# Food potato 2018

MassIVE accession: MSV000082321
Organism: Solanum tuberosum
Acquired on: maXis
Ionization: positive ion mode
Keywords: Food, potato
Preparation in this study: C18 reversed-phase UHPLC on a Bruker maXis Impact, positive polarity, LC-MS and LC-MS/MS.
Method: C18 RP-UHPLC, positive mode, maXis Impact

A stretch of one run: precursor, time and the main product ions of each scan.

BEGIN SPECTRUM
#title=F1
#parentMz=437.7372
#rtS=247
#mz, rel. int.
70.0651, 8
71.0451, 6
84.0781, 18
85.0258, 8
86.0910, 8
102.0519, 8
120.0782, 8
129.0457, 7
129.0985, 32
136.0728, 31
202.0815, 6
398.3313, 100
399.3328, 38
400.3430, 7
437.7380, 11
END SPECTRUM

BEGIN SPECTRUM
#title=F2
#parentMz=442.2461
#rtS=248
#mz, rel. int.
84.0772, 3
85.0252, 6
120.0760, 9
127.0351, 3
129.0479, 3
129.0972, 7
136.0719, 6
147.0594, 3
247.1431, 2
398.3297, 100
399.3329, 31
400.3352, 6
END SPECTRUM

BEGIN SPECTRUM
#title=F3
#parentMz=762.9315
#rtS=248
#mz, rel. int.
86.0940, 46
129.0981, 20
141.0981, 16
169.0912, 43
173.1226, 67
187.1375, 51
201.1181, 22
215.1317, 30
245.1783, 51
252.1267, 100
253.1299, 16
270.1372, 83
365.2069, 20
383.2182, 24
412.2801, 17
514.3080, 70
515.3107, 24
572.2884, 15
631.8403, 33
632.3408, 23
640.8444, 23
641.3475, 25
END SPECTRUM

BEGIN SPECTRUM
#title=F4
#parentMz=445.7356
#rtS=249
#mz, rel. int.
84.0780, 2
85.0252, 9
127.0316, 2
129.0513, 4
147.0602, 3
398.3301, 100
399.3327, 27
400.3380, 5
445.7335, 20
END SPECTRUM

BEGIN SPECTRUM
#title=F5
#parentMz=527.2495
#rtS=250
#mz, rel. int.
72.0790, 7
86.0936, 7
110.0679, 30
120.0766, 100
121.0801, 11
129.0991, 9
166.0807, 41
167.0845, 6
173.1236, 32
201.1162, 6
217.1269, 22
219.1433, 4
245.1214, 10
253.0865, 17
338.1725, 14
368.1105, 10
414.1743, 5
422.1892, 8
453.1952, 5
454.6937, 4
514.2316, 6
522.2477, 6
END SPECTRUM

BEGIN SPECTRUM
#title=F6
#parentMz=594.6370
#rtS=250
#mz, rel. int.
84.0783, 15
86.0937, 31
120.0770, 57
129.0978, 87
217.1263, 72
218.1420, 40
219.1439, 28
233.1576, 15
245.1208, 100
246.1238, 21
247.1361, 40
329.1353, 20
344.1866, 76
345.1877, 17
394.2016, 17
411.2383, 31
411.7402, 18
463.2556, 19
478.2886, 17
491.2523, 36
492.2524, 15
577.3525, 16
END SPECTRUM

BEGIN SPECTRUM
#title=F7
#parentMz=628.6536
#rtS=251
#mz, rel. int.
86.0941, 15
120.0766, 36
129.0977, 62
173.1232, 100
201.1170, 28
217.1267, 40
218.1422, 34
219.1429, 15
230.0695, 14
245.1212, 71
246.1240, 10
247.1368, 21
344.1872, 56
345.1898, 12
359.1086, 10
411.2378, 23
411.7397, 14
463.2577, 15
478.2898, 13
491.2511, 32
577.3519, 13
602.2255, 12
END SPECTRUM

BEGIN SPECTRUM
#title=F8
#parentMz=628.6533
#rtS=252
#mz, rel. int.
84.0782, 11
86.0938, 18
120.0766, 34
129.0976, 56
173.1230, 100
174.1261, 12
201.1175, 28
217.1268, 45
218.1423, 34
219.1437, 17
230.0695, 14
245.1211, 64
246.1241, 11
247.1366, 20
344.1868, 53
345.1903, 12
359.1086, 10
411.2388, 20
411.7389, 11
463.2577, 12
491.2510, 29
602.2247, 13
END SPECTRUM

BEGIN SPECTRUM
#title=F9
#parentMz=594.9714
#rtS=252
#mz, rel. int.
84.0783, 22
86.0938, 32
120.0767, 47
129.0980, 94
214.1091, 13
217.1271, 87
218.1415, 49
219.1427, 34
230.0702, 17
245.1210, 100
246.1243, 21
247.1359, 32
329.1376, 17
344.1879, 69
345.1906, 17
394.2009, 17
411.2370, 20
411.7408, 17
463.2595, 15
478.2866, 16
491.2511, 32
577.3512, 13
END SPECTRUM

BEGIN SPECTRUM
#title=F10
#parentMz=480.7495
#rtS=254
#mz, rel. int.
84.0782, 17
86.0933, 15
110.0683, 39
120.0773, 100
129.0978, 68
173.1227, 46
201.1178, 9
213.1235, 15
217.1262, 17
219.1441, 19
229.1493, 12
233.1593, 12
245.1191, 17
246.1741, 41
247.1353, 11
253.0859, 16
267.1637, 8
338.1735, 13
359.1484, 8
368.1098, 14
398.3290, 13
422.1908, 13
END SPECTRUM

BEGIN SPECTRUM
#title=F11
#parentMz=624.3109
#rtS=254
#mz, rel. int.
129.0984, 3
173.1237, 3
245.1211, 2
455.9769, 2
475.9806, 2
477.9763, 4
539.9913, 11
558.0007, 4
622.0115, 100
END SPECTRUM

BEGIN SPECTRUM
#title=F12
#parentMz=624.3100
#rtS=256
#mz, rel. int.
393.9590, 2
475.9820, 2
477.9759, 4
539.9916, 11
558.0013, 4
622.0131, 100
END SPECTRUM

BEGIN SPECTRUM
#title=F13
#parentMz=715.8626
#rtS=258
#mz, rel. int.
86.0938, 16
101.0673, 17
118.0826, 25
120.0768, 100
165.0986, 28
183.1078, 28
229.1118, 91
230.1088, 22
241.0757, 23
247.1226, 22
258.1008, 27
276.1273, 42
326.1618, 28
357.1677, 44
358.1567, 19
372.1798, 26
375.1767, 22
405.1686, 17
657.3243, 19
657.8216, 16
697.3318, 57
698.3339, 19
END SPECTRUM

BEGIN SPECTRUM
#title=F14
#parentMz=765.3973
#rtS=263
#mz, rel. int.
86.0939, 31
118.0826, 27
120.0769, 92
129.0980, 40
165.1006, 27
183.1072, 31
229.1123, 100
240.1659, 19
245.1790, 20
247.1214, 32
258.1006, 23
268.1595, 37
276.1260, 48
326.1631, 36
357.1688, 31
375.1812, 38
400.1761, 23
405.1642, 21
471.2481, 37
512.3307, 22
522.2448, 19
765.3972, 21
END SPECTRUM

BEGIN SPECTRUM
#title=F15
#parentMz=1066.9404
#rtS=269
#mz, rel. int.
86.0948, 10
116.0677, 44
136.0721, 9
143.1139, 8
187.1400, 16
217.1291, 8
245.1233, 7
263.1326, 8
360.1823, 5
1029.6755, 5
1036.4259, 6
1036.6677, 8
1036.9202, 9
1037.1689, 8
1037.4181, 6
1060.6798, 7
1060.9333, 10
1061.1862, 9
1061.4312, 7
1064.9346, 31
1065.1866, 80
1065.4364, 100
END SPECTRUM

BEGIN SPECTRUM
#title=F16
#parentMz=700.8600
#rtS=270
#mz, rel. int.
86.0951, 11
120.0780, 60
121.0817, 11
129.0997, 16
130.0467, 49
147.0734, 100
183.1443, 13
185.1590, 13
213.1559, 15
244.0869, 33
277.1124, 10
294.1385, 71
295.1403, 17
326.1658, 47
358.1344, 17
425.2347, 22
440.2050, 13
448.2276, 11
457.1924, 11
538.3204, 14
570.2741, 13
667.3383, 11
END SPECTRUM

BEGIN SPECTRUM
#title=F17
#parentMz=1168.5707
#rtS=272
#mz, rel. int.
147.1095, 20
228.1286, 59
260.1920, 22
357.1698, 25
471.2125, 20
487.3170, 29
542.2480, 47
616.3538, 19
655.3300, 30
673.3762, 97
674.3787, 40
772.4447, 65
773.4456, 28
900.4986, 100
901.5012, 43
999.5660, 76
1000.5680, 45
1009.4515, 22
1112.6504, 43
1113.6484, 23
1139.9919, 23
1168.5732, 80
END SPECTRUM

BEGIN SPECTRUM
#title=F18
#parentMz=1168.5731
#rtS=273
#mz, rel. int.
228.1303, 78
260.1942, 27
487.3155, 27
542.2485, 43
616.3566, 24
655.3292, 29
673.3757, 100
674.3835, 29
772.4458, 63
773.4529, 23
900.4976, 81
901.5049, 41
999.5693, 77
1000.5714, 43
1009.4532, 20
1009.9528, 26
1112.6465, 38
1113.6533, 27
1139.4932, 22
1139.9885, 29
1140.4958, 24
1168.5779, 54
END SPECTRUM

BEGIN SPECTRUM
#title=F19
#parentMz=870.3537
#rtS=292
#mz, rel. int.
116.0708, 6
120.0796, 10
136.0740, 5
205.0960, 2
237.1231, 3
868.4996, 100
END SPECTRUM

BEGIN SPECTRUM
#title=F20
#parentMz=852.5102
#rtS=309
#mz, rel. int.
187.1441, 2
850.4948, 2
852.5109, 100
END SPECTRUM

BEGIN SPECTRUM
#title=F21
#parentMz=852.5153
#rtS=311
#mz, rel. int.
129.0981, 2
136.0751, 2
850.4915, 2
852.5114, 100
END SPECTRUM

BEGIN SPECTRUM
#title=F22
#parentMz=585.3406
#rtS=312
#mz, rel. int.
115.0399, 4
123.1167, 17
159.0645, 9
202.1071, 9
216.1229, 100
217.1263, 11
217.1637, 3
242.1390, 8
298.2021, 5
324.2188, 7
371.2190, 22
372.2202, 4
558.0210, 4
585.3399, 25
END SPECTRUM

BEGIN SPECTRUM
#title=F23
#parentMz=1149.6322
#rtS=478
#mz, rel. int.
162.0760, 9
261.0367, 11
280.2640, 2
552.4996, 100
553.5011, 32
554.5045, 9
598.1412, 11
599.1428, 3
1149.6323, 14
END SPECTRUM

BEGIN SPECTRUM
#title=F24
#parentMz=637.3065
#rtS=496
#mz, rel. int.
147.1164, 7
239.0466, 3
295.1104, 3
337.0229, 31
338.0316, 3
393.0865, 39
394.0894, 6
469.1189, 6
525.1802, 31
526.1860, 7
581.2431, 100
582.2469, 32
583.2468, 6
637.3056, 35
END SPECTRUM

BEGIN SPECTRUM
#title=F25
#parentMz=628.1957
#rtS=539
#mz, rel. int.
207.0315, 6
223.0630, 45
224.0627, 9
225.0439, 23
266.9976, 11
281.0517, 17
285.0074, 27
286.0106, 11
297.0811, 7
299.0607, 33
300.0610, 17
301.0569, 6
355.0691, 100
356.0687, 26
357.0671, 18
358.0650, 6
359.0278, 18
360.0309, 10
371.1011, 22
372.0984, 5
373.0913, 6
429.0907, 10
END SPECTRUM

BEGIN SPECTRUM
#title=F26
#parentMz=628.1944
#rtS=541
#mz, rel. int.
167.0546, 8
223.0632, 57
224.0624, 12
225.0441, 29
267.0020, 10
281.0493, 11
282.0493, 8
285.0079, 56
286.0086, 12
287.0076, 9
297.0818, 7
299.0617, 58
300.0615, 19
341.0175, 9
355.0696, 100
356.0702, 40
357.0687, 20
359.0270, 30
371.1003, 20
372.1018, 11
373.0934, 8
429.0877, 8
END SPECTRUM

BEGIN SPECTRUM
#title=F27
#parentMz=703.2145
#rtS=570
#mz, rel. int.
149.0447, 6
223.0636, 37
224.0621, 8
225.0442, 14
281.0526, 17
285.0105, 25
297.0821, 9
299.0615, 42
300.0644, 9
341.0178, 10
355.0704, 100
356.0722, 29
357.0675, 17
359.0276, 34
360.0277, 13
361.0305, 8
365.1042, 13
371.0989, 23
372.1022, 11
429.0913, 15
430.0862, 9
445.1224, 7
END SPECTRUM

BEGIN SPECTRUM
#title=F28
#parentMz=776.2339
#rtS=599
#mz, rel. int.
149.0442, 8
223.0643, 28
224.0643, 10
225.0418, 6
281.0473, 12
285.0118, 23
297.0795, 10
299.0620, 45
300.0655, 17
341.0202, 7
355.0712, 100
356.0714, 22
357.0669, 21
359.0283, 34
360.0289, 8
361.0298, 8
365.1054, 9
371.1012, 32
372.1026, 15
373.0888, 6
429.0908, 20
445.1191, 8
END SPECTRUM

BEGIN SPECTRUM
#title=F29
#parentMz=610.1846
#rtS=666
#mz, rel. int.
73.0470, 8
147.0653, 7
149.0437, 23
167.0539, 17
221.0840, 24
225.0399, 6
239.0942, 39
240.0967, 7
266.9981, 9
281.0517, 19
285.0074, 44
286.0085, 8
299.0616, 45
300.0596, 13
344.9755, 6
355.0706, 100
356.0703, 31
357.0652, 20
400.9832, 15
415.0364, 11
416.0389, 7
418.9923, 17
END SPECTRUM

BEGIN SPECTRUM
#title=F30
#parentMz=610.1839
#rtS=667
#mz, rel. int.
149.0447, 16
167.0520, 12
221.0857, 20
222.0796, 9
225.0430, 9
239.0947, 45
241.0954, 8
266.9980, 10
281.0481, 11
285.0096, 47
286.0113, 13
299.0633, 38
300.0592, 10
344.9744, 8
355.0699, 100
356.0699, 36
357.0666, 20
365.1023, 11
400.9831, 16
415.0370, 12
418.9955, 16
419.9934, 10
END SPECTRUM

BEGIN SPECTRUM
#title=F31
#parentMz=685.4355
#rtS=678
#mz, rel. int.
553.3326, 2
685.4354, 100
END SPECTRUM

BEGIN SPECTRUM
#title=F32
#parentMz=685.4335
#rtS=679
#mz, rel. int.
685.4360, 100
END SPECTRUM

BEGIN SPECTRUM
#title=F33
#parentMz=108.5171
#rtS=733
#mz, rel. int.
57.9360, 66
88.0034, 50
97.0089, 100
99.9485, 34
101.9484, 26
106.0153, 27
END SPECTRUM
